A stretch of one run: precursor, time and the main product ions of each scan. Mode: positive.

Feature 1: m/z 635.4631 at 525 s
mz = 137.0995 164.1691 173.1005 208.1347 211.0964 241.1995 271.1468 285.2010 303.2425 365.1645 374.2043 417.2552 521.3179 533.4103 563.4894 617.4564 618.4618 632.4406 633.0483 633.4453 633.9401 635.4667
height = 6 6 6 7 21 6 7 15 7 9 6 6 21 6 7 35 20 7 7 76 7 100

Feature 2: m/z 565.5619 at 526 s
mz = 83.0897 85.1014 125.0746 184.0758 207.0637 247.8275 281.0624 281.3022 282.2213 282.2788 283.2838 299.3050 306.1712 309.3293 310.3126 311.3129 327.3438 331.3206 373.2346 425.6580 563.4235 565.5684
height = 5 5 5 5 5 5 5 11 5 100 12 8 6 19 81 22 8 5 5 5 11 63

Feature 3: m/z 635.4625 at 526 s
mz = 101.0903 169.1252 175.1309 184.1192 211.0962 212.0949 245.1401 285.2073 295.1988 365.1613 431.7869 521.3127 568.9001 617.4545 618.4560 624.7557 631.9222 632.4247 632.5222 633.4367 633.5111 635.4611
height = 7 6 10 5 41 12 6 7 5 10 7 9 5 25 12 7 8 7 9 52 5 100

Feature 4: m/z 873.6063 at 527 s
mz = 89.0598 117.0919 137.1025 161.1017 175.1334 203.1040 217.1179 233.1737 262.2010 309.2791 361.9042 363.1648 365.8532 720.9755 820.1992 853.5816 869.6107 870.6817 871.1292 871.5925 871.6522 873.6025
height = 5 12 9 6 9 6 6 6 6 8 6 8 6 5 7 6 9 6 7 13 23 100

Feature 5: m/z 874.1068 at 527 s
mz = 85.0957 96.9228 143.0733 226.1588 233.1780 243.1556 249.1569 253.1954 289.1078 447.2912 537.7244 661.4404 675.6364 824.2085 853.5686 856.6942 869.5975 871.6094 872.1199 872.5347 872.5782 874.1094
height = 8 5 5 6 9 5 6 5 5 8 5 8 6 6 6 7 7 21 7 6 21 100

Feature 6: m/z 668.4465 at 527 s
mz = 137.1097 157.1182 185.1323 198.1118 244.1679 264.2787 266.1708 299.2279 350.2576 394.3716 473.1638 487.3166 553.2878 620.2696 648.5610 654.4550 665.4454 665.4984 666.4172 666.4833 666.5381 668.4462
height = 10 13 11 12 12 13 13 13 11 20 10 11 13 10 14 11 22 25 12 22 11 100

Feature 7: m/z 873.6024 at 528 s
mz = 175.1422 255.2054 261.1216 269.0343 313.1994 372.2745 407.3100 429.3163 446.2968 457.3058 539.2114 592.8706 686.5244 703.4940 735.4827 803.6610 836.8340 852.4753 869.6010 870.8299 871.6154 873.6046
height = 4 4 5 4 4 4 4 4 5 4 4 4 4 5 4 4 4 4 4 5 12 100

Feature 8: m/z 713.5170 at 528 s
mz = 101.0952 217.1246 233.1545 284.8170 289.2231 384.2542 387.2332 390.3018 394.3462 432.7923 489.3307 532.4260 653.7902 656.9290 668.5752 709.9775 710.4686 711.0190 711.4291 711.5078 711.9977 713.5143
height = 3 3 4 3 5 4 5 3 4 3 5 3 4 3 3 4 3 3 3 6 3 100

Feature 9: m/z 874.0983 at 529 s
mz = 101.0944 102.1002 150.0853 168.1249 232.7829 353.2678 391.2024 621.3816 710.9743 716.3149 719.4990 731.7267 734.5935 737.5137 818.6957 865.0145 870.0290 870.6179 871.6008 871.6499 872.5891 874.1043
height = 6 4 3 4 3 3 4 3 4 6 3 3 4 4 3 4 4 6 10 6 24 100

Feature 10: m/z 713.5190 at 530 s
mz = 89.0632 117.0837 125.0855 215.1649 216.9219 247.8307 272.1813 329.1852 353.2465 389.2613 513.3136 513.3491 599.3992 654.1158 695.5384 709.5002 710.4822 710.5542 710.9796 711.5228 711.8051 713.5173
height = 1 1 1 1 2 1 1 1 1 1 2 1 1 2 1 2 2 2 1 6 1 100

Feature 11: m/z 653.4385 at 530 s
mz = 108.0886 117.0897 133.1001 136.0951 173.1113 195.1302 204.1630 248.1636 389.2690 401.2349 411.3564 419.2567 441.0551 445.2662 535.3888 561.3821 590.2968 650.5935 651.4173 651.4558 651.5147 653.4355
height = 14 34 22 17 12 14 14 12 12 17 13 15 13 12 12 14 15 13 31 31 27 100

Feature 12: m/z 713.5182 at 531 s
mz = 142.0594 163.1210 166.1320 175.1333 207.1449 303.2055 322.2165 323.2159 350.7167 410.2657 453.8005 461.3020 513.3282 696.7252 709.4557 710.4614 710.4996 710.5377 710.5920 710.6572 711.5182 713.5163
height = 3 2 3 4 2 3 2 3 3 3 2 3 3 2 3 3 4 3 2 2 6 100

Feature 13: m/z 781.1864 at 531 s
mz = 81.0707 117.0927 167.0573 223.0665 269.0040 273.2129 287.1852 299.0667 356.0707 357.0740 372.1056 373.1098 383.2074 447.1139 479.3956 627.3805 635.3567 777.5595 778.5238 778.5886 779.5042 781.1819
height = 8 12 11 22 10 12 9 13 14 12 12 10 8 15 8 10 9 18 10 17 10 100

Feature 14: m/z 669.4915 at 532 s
mz = 101.0568 108.0864 117.0942 195.1294 215.1436 219.1154 228.8080 239.8082 251.0857 284.8277 295.1554 307.1603 322.2741 365.2605 368.3251 385.1840 389.2237 457.3310 469.9841 648.6301 667.5051 669.4958
height = 4 4 3 4 3 3 3 3 3 5 4 4 3 5 5 4 3 3 4 3 12 100

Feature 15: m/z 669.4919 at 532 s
mz = 137.1026 142.0873 149.1295 178.0872 178.1151 213.1138 232.1872 243.1579 255.2190 371.7435 413.2459 416.2979 450.3103 469.3056 471.3145 633.5338 666.4778 666.5972 667.4925 667.5412 667.6204 669.4911
height = 3 3 2 2 2 2 2 2 2 3 2 3 2 3 3 2 2 2 4 3 2 100

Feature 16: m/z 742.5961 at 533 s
mz = 149.0463 225.0403 239.0985 250.2543 262.2551 263.2565 280.2632 299.0581 300.0617 301.0565 429.0839 467.2360 503.1087 544.4966 546.5215 562.5225 563.5240 724.5639 725.5733 739.5365 740.5312 740.6082
height = 19 17 17 15 100 31 18 45 17 20 16 19 33 24 16 57 29 41 24 22 18 16

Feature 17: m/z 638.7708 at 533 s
mz = 87.0430 137.0972 167.1102 175.1324 186.1269 211.0936 215.1807 224.1613 225.0728 255.1592 282.2812 286.9980 331.2046 349.1880 383.2180 435.3291 440.4130 453.2818 492.4722 611.7327 636.4376 638.7653
height = 9 9 9 11 8 13 8 8 7 10 18 8 7 8 13 9 7 11 8 9 11 100

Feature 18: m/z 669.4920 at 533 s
mz = 81.0323 87.0409 117.0888 137.1094 139.0216 184.0789 215.1426 247.8307 291.2220 401.3001 424.3603 469.3086 510.3390 626.1605 633.1215 634.4008 666.4429 666.5007 667.4545 667.5228 667.8060 669.4929
height = 3 2 6 2 2 2 3 2 2 2 2 2 2 2 2 2 3 2 4 4 2 100

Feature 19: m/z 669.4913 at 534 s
mz = 89.0590 117.0910 165.0480 166.1279 187.1248 210.8262 242.1492 244.1590 312.2769 327.2420 341.1877 380.2437 417.2400 549.3705 631.4312 651.5638 665.6196 666.4503 667.4413 667.4849 667.9602 669.4891
height = 3 4 3 4 3 4 3 3 4 3 3 4 2 3 3 3 3 5 4 8 4 100

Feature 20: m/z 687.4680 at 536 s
mz = 87.0406 101.0980 117.0926 151.0795 186.1229 223.0964 279.2410 333.1686 343.2275 379.2488 449.3182 495.8162 505.3383 680.8129 684.4701 684.9665 685.0072 685.3294 685.4070 685.4592 685.5246 687.4655
height = 10 12 9 9 9 9 10 13 14 11 10 10 9 12 12 11 9 10 16 13 100 93

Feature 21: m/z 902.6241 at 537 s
mz = 108.0838 153.0611 166.1361 173.1182 175.1371 197.0834 197.1568 233.1754 341.1393 342.2478 342.2805 394.2161 470.3420 543.3544 635.3671 649.4219 797.8168 898.6160 899.6099 899.6646 900.6395 902.6199
height = 45 12 18 18 20 12 14 19 12 19 12 15 12 12 14 15 15 12 14 16 18 100

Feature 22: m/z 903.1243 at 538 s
mz = 137.1138 173.0908 213.1645 244.1731 245.2161 279.1929 299.1754 307.1335 310.9129 320.2247 367.2140 433.9717 446.2510 621.4137 646.4015 780.1543 879.5071 899.5685 900.1391 900.6686 901.6093 903.1234
height = 6 6 6 6 6 7 6 7 6 6 8 6 6 7 7 7 6 7 7 9 14 100

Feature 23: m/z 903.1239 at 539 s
mz = 117.0903 157.1209 175.1336 238.9999 391.3287 545.3602 549.3783 562.4307 583.3678 738.5372 785.5162 844.2241 848.4327 865.1392 866.2028 891.9114 899.6410 900.1568 900.6235 901.1270 901.6121 903.1223
height = 8 6 6 5 5 5 5 6 5 5 6 5 5 5 5 9 7 12 7 12 15 100

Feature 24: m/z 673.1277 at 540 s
mz = 79.0676 108.0842 117.0904 175.1332 215.1635 233.8184 257.1893 290.1529 359.2280 389.2319 428.2819 457.3140 488.8813 563.3635 604.9229 665.4452 669.4797 669.5226 670.4796 671.1315 671.4844 673.1191
height = 11 9 11 13 9 8 7 9 8 9 8 7 8 7 8 7 8 10 12 11 41 100

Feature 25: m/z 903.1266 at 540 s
mz = 117.0896 130.1024 204.1524 224.1644 234.1766 357.1009 383.1527 515.3791 621.4235 675.4760 735.4665 757.4784 822.5568 899.5849 899.6408 899.6881 900.6536 900.8690 901.1605 901.5251 901.6123 903.1257
height = 4 3 4 3 4 4 3 3 3 3 3 4 4 3 4 4 8 4 5 4 15 100

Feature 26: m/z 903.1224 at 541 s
mz = 89.0562 117.0901 175.1352 291.2144 331.2319 483.2092 517.3936 600.7076 601.4275 823.9406 845.4585 869.5932 886.0355 899.1508 899.6241 899.6763 900.1503 900.5795 900.6445 901.1031 901.6086 903.1246
height = 4 4 6 3 6 3 4 4 4 3 5 5 4 4 6 5 9 5 19 7 19 100

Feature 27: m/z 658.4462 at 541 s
mz = 108.0875 115.0795 139.0722 161.1156 175.1332 177.1247 183.1222 193.1189 260.1286 283.1858 391.2889 402.2380 403.2472 412.3654 540.3571 575.8737 655.4412 655.4651 655.5253 656.4492 656.5169 658.4461
height = 8 10 9 16 12 15 8 8 8 10 9 12 25 14 8 10 12 11 20 11 15 100

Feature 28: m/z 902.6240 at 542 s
mz = 101.0962 115.0739 152.0814 201.1544 220.1908 273.1783 306.1509 331.2190 385.2243 457.1217 504.3073 589.4182 735.5606 763.5763 809.5604 895.9161 898.6392 898.8489 899.6266 899.7017 900.6428 902.6243
height = 4 5 4 4 5 5 5 4 6 4 4 4 5 4 4 4 4 6 8 6 8 100

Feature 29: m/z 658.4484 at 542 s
mz = 117.0905 131.0793 165.1013 173.1179 183.1330 205.1263 223.1312 233.1705 251.8162 273.1979 285.1854 375.2580 401.2189 403.2457 448.3478 535.4593 617.1591 641.6661 655.4634 656.4443 656.9273 658.4474
height = 17 12 13 12 12 12 12 17 12 25 13 17 22 31 16 19 14 12 26 16 13 100

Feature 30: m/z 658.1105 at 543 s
mz = 109.0995 129.0550 147.1009 157.1137 166.1291 168.8945 175.1285 237.1629 279.8649 301.2099 334.9780 359.0833 368.3267 385.2984 401.2285 424.7720 463.2783 563.3848 603.3791 655.4620 655.5239 658.1099
height = 17 19 16 16 35 14 23 18 17 17 18 16 15 18 22 18 23 26 17 33 28 100

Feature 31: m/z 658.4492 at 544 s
mz = 81.0277 83.0883 113.0678 117.0907 177.1652 215.1331 273.1884 282.8173 397.2811 403.2487 403.3980 404.2539 415.2266 482.3738 485.3661 496.8431 576.8831 648.4338 655.5111 655.9456 656.5004 658.4453
height = 6 7 5 5 5 7 6 6 8 12 5 6 6 8 6 6 6 7 19 6 7 100

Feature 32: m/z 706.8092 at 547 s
mz = 85.0673 87.0431 110.1019 127.0240 133.0848 173.0773 190.1311 215.1528 233.1687 235.1580 340.2677 343.0363 380.7663 496.3240 565.3665 661.4819 693.1424 703.5089 703.5643 704.4387 704.5078 706.8083
height = 15 13 13 12 19 14 15 12 15 13 13 14 12 14 13 13 13 86 16 15 32 100

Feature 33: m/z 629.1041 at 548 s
mz = 81.0312 108.0861 115.0778 117.0897 130.1041 137.1088 175.1364 215.1478 273.1993 276.2859 322.2797 371.2362 447.2893 447.8430 449.8118 503.3190 612.9252 618.2233 625.3407 625.4330 625.5957 626.4414
height = 43 100 63 96 38 79 65 38 60 43 44 59 38 38 38 44 47 58 44 46 38 38

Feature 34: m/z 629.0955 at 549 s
mz = 81.0313 84.0886 108.0890 115.0788 117.0910 166.1314 175.1351 190.8980 195.1479 255.1565 267.1798 308.2963 329.7389 399.2828 439.3824 447.3037 564.3665 625.4970 626.4601 626.5368 627.4645 629.0941
height = 7 6 11 7 15 15 8 7 8 6 7 6 6 9 8 8 6 8 7 6 7 100

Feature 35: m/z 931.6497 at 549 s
mz = 101.0960 115.0753 117.0909 215.1672 217.1615 234.1726 273.1929 399.1572 441.2979 602.4396 629.4425 646.1735 679.4542 693.0689 878.2599 879.9232 927.3898 927.5713 927.6478 929.1538 929.7093 931.6416
height = 5 11 11 5 4 4 5 4 4 4 6 5 4 5 4 4 4 4 5 9 4 100

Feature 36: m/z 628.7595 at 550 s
mz = 100.0836 117.0924 157.1223 175.1342 210.1242 224.1706 227.8073 253.8495 270.9068 292.8311 320.2489 354.2637 421.3544 467.3250 485.3471 621.4099 625.0448 625.4016 625.5764 626.4263 626.5557 628.7574
height = 8 26 32 12 9 10 12 10 8 8 8 11 8 8 8 10 15 8 9 14 11 100

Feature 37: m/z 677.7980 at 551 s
mz = 89.0609 99.0800 108.0854 117.0920 137.1080 223.8163 233.1823 244.1490 273.1886 285.1564 315.8736 337.2066 372.2250 374.2519 378.2538 390.3166 655.4321 674.4927 674.6392 674.9881 675.4973 677.7948
height = 21 14 12 12 14 14 13 12 15 11 11 11 14 12 12 13 11 100 17 60 54 77

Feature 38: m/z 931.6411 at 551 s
mz = 127.1474 173.1094 233.1696 289.1967 291.2202 293.2247 345.2292 349.2447 368.2219 369.2482 480.7980 596.4431 619.4258 675.4609 693.4538 927.1469 927.6558 927.7334 929.1797 929.6408 929.7092 931.6465
height = 7 8 6 6 10 8 6 6 8 6 6 5 8 6 6 12 6 7 10 8 6 100

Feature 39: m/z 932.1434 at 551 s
mz = 157.1176 160.9177 186.1236 197.1525 219.0581 233.1749 255.1947 283.2598 324.9523 385.2779 388.2482 503.3729 680.4733 761.5383 815.5191 864.1868 874.3045 929.1682 929.6158 929.6736 930.1748 932.1434
height = 4 3 6 4 3 4 6 3 3 3 4 5 4 8 3 4 3 7 3 3 7 100

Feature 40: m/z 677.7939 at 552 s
mz = 115.0739 137.1185 184.9942 195.1127 197.1157 215.1582 235.1681 267.1306 349.2624 361.2856 389.2465 437.2726 482.3041 563.3544 593.3709 619.7740 631.3117 674.4938 674.9954 675.4977 675.9344 677.7947
height = 15 15 15 12 15 12 14 12 14 14 17 14 19 14 14 15 16 67 21 100 14 87

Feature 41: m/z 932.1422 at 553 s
mz = 84.0933 87.0429 175.1329 190.9098 349.2488 369.2574 429.2723 474.3411 475.0368 503.4061 517.4092 614.4130 679.4694 763.5198 804.3896 851.6160 854.6293 929.3250 929.5916 929.6561 930.6281 932.1492
height = 5 4 5 5 4 4 4 4 4 4 4 5 6 6 5 5 4 7 5 5 13 100

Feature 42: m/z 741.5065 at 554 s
mz = 176.1428 179.1373 233.1755 283.2707 304.0032 345.7014 425.2948 447.2898 452.2795 457.2733 485.2878 536.8048 550.8702 568.3640 596.3586 611.2521 663.4199 700.9777 719.6058 731.4460 738.5535 739.5661
height = 42 52 44 56 44 39 45 51 42 49 100 44 44 39 42 46 42 46 54 44 46 70

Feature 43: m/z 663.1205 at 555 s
mz = 81.0712 115.0765 117.0896 137.1168 157.1007 157.1214 159.1219 215.1538 233.1826 251.1883 261.1217 325.0669 364.2471 621.4835 640.4246 654.4459 659.5311 660.4654 660.5349 660.9592 661.4869 663.1152
height = 10 28 18 11 13 15 17 24 39 12 10 12 12 12 10 14 16 13 11 18 17 100

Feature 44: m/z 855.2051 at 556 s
mz = 111.0921 149.0466 225.0439 281.0648 285.0093 287.0048 300.0655 355.0628 356.0697 357.0647 361.0243 371.1006 372.1082 373.1055 431.0883 434.3684 445.1194 446.1279 485.3504 820.0589 853.2405 855.2057
height = 11 11 18 12 11 12 11 10 17 13 17 15 19 14 24 11 17 12 18 10 16 100

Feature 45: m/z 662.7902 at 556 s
mz = 115.0751 117.0886 129.0691 156.0920 166.1303 175.1303 195.1486 196.1438 204.1159 215.1221 215.1546 253.8444 273.1854 302.2014 409.3545 487.3181 495.2264 506.3348 609.4033 659.4672 659.4962 660.4519
height = 74 88 44 42 100 59 55 55 47 50 50 44 64 58 56 50 44 48 71 65 86 55

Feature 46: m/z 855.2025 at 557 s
mz = 81.0344 107.0775 204.1560 225.0410 285.0075 289.2781 299.0582 300.0617 355.0733 356.0735 357.0648 361.0286 371.0902 373.1069 447.1230 820.2015 851.2508 851.4969 852.5848 852.6204 853.6124 855.2057
height = 15 13 13 14 15 13 20 14 21 40 19 14 21 16 12 14 16 12 13 13 16 100

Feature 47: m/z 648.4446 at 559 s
mz = 99.0816 137.1050 143.1138 154.0956 171.1223 175.1345 215.1484 235.1671 244.1618 254.1806 281.2400 282.2820 293.2401 313.2090 409.3495 505.3291 563.3762 645.4766 645.5439 645.9176 646.7869 648.4384
height = 18 8 10 19 20 28 17 10 7 8 8 8 9 10 32 9 9 33 9 8 12 100

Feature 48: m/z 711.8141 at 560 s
mz = 101.0945 117.0828 130.0979 152.0928 186.1292 188.1414 266.1718 283.2612 295.2071 389.2639 391.7798 401.2194 437.1972 454.3405 549.3555 685.4186 691.5410 708.1228 709.4904 709.5475 709.9997 711.8133
height = 20 8 20 9 17 9 9 11 10 10 9 9 9 9 11 9 10 11 13 16 10 100

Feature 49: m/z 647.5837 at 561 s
mz = 108.0863 115.0776 137.1088 154.0927 171.1199 175.1369 261.2148 282.2779 342.7189 351.2397 368.3142 393.2381 409.3597 410.2921 412.3612 423.2823 480.1281 485.8420 549.8781 644.4407 645.4816 647.5790
height = 22 20 10 19 20 12 11 16 12 16 13 11 46 10 12 11 12 12 13 15 19 100

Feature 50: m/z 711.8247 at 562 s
mz = 87.0415 99.0908 108.0909 113.1312 156.0788 216.1590 219.1785 230.1464 233.1758 273.1696 306.8795 355.2332 372.2161 440.2631 455.4407 466.9962 589.7247 667.6882 704.1902 708.4830 709.5591 711.8158
height = 26 13 15 15 13 16 13 13 14 13 18 18 15 16 16 17 14 16 15 15 17 100

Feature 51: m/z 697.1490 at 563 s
mz = 81.0286 117.0910 157.1039 171.0589 176.7867 190.9005 192.9006 211.1124 237.1604 359.8277 378.2091 415.2546 441.3306 472.3448 547.3572 563.9211 564.3992 662.4828 694.4796 694.6198 695.5386 697.1407
height = 9 12 10 9 12 9 9 10 9 9 9 9 17 10 11 10 9 12 15 12 10 100

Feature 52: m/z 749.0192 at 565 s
mz = 131.0820 247.0938 270.7160 273.1598 283.2613 326.2209 353.2532 420.3269 498.2688 564.6310 572.5474 600.4979 661.4443 682.4570 696.7881 697.1374 697.4887 745.5146 745.8325 746.1697 746.5127 747.3071
height = 13 13 20 11 36 16 13 13 12 16 12 11 12 14 16 12 22 83 100 52 20 13

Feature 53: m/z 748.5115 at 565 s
mz = 111.1158 115.0799 137.1077 175.1285 206.1364 283.2640 293.2068 415.3493 439.2856 453.3129 466.3069 744.5826 745.1238 745.5039 745.5651 745.8393 746.0187 746.1752 746.5091 746.8405 746.9024 748.5131
height = 8 13 16 10 8 24 8 8 8 8 8 9 9 24 8 29 11 25 22 8 8 100

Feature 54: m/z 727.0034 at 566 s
mz = 113.0558 195.1472 231.1532 262.1809 283.2638 309.2310 331.2345 465.3453 469.2429 505.3343 611.4158 658.2353 664.4675 685.4273 711.8088 723.4245 723.5550 724.0292 724.5342 724.9479 725.4715 727.0021
height = 8 8 12 8 26 9 8 8 8 10 8 8 10 16 8 10 26 11 23 10 16 100

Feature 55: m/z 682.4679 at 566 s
mz = 117.0924 125.0963 158.1350 173.0739 175.1332 181.0842 206.1479 235.1602 283.2729 286.7302 403.2474 427.3181 498.1966 583.8823 625.3779 626.4051 644.6519 678.9557 679.4529 680.5526 680.8269 682.4688
height = 37 19 13 14 37 20 14 14 21 17 15 19 15 17 17 20 16 14 19 14 24 100

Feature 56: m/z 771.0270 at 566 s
mz = 133.0861 215.1508 239.1435 262.2546 263.2669 374.2243 393.2108 438.2772 485.2832 487.2902 555.3796 591.5543 606.3989 692.4783 711.4636 717.4906 737.5026 767.4867 767.5854 768.5419 769.1102 771.0257
height = 12 12 12 48 13 18 13 14 18 19 13 12 17 12 17 14 16 29 18 29 14 100

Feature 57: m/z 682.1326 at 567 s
mz = 94.0607 108.0863 117.0904 150.0938 204.1575 223.1538 244.1613 247.8241 283.2525 308.2514 375.2416 390.3320 427.3119 625.3817 654.2838 677.2457 678.5414 679.4650 679.5496 680.4852 680.5386 682.1351
height = 17 29 26 14 34 19 17 13 21 14 13 16 13 26 16 18 17 19 20 22 15 100

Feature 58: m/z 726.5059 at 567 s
mz = 79.0635 113.1329 157.1257 173.1145 231.1669 336.8851 360.2546 401.2050 408.2581 423.7765 516.3196 519.0327 563.3820 572.0569 607.4045 705.4847 723.5034 723.5560 723.8235 724.0200 724.5430 726.5122
height = 7 7 9 7 9 8 7 7 8 7 7 8 7 9 11 9 20 10 9 21 13 100

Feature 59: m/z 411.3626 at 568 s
mz = 81.0691 134.0655 149.1137 149.1335 157.0965 161.1003 163.1063 163.1472 167.1328 177.1285 191.1969 220.1034 225.1153 243.0156 275.2732 286.2918 337.0346 388.2437 391.3447 393.2549 409.2269 411.3646
height = 7 5 3 4 4 5 5 7 3 3 3 3 3 3 6 4 4 3 4 3 5 100

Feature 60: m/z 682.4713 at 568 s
mz = 99.0797 101.0957 108.0849 117.0909 139.1503 185.1159 196.0766 226.1438 253.1186 265.1711 272.1534 283.2641 329.1970 331.1873 337.1230 401.2413 427.3115 625.3688 679.4157 679.9915 680.4595 682.4698
height = 11 11 18 31 9 9 9 10 11 10 9 17 8 8 8 10 11 9 11 14 18 100
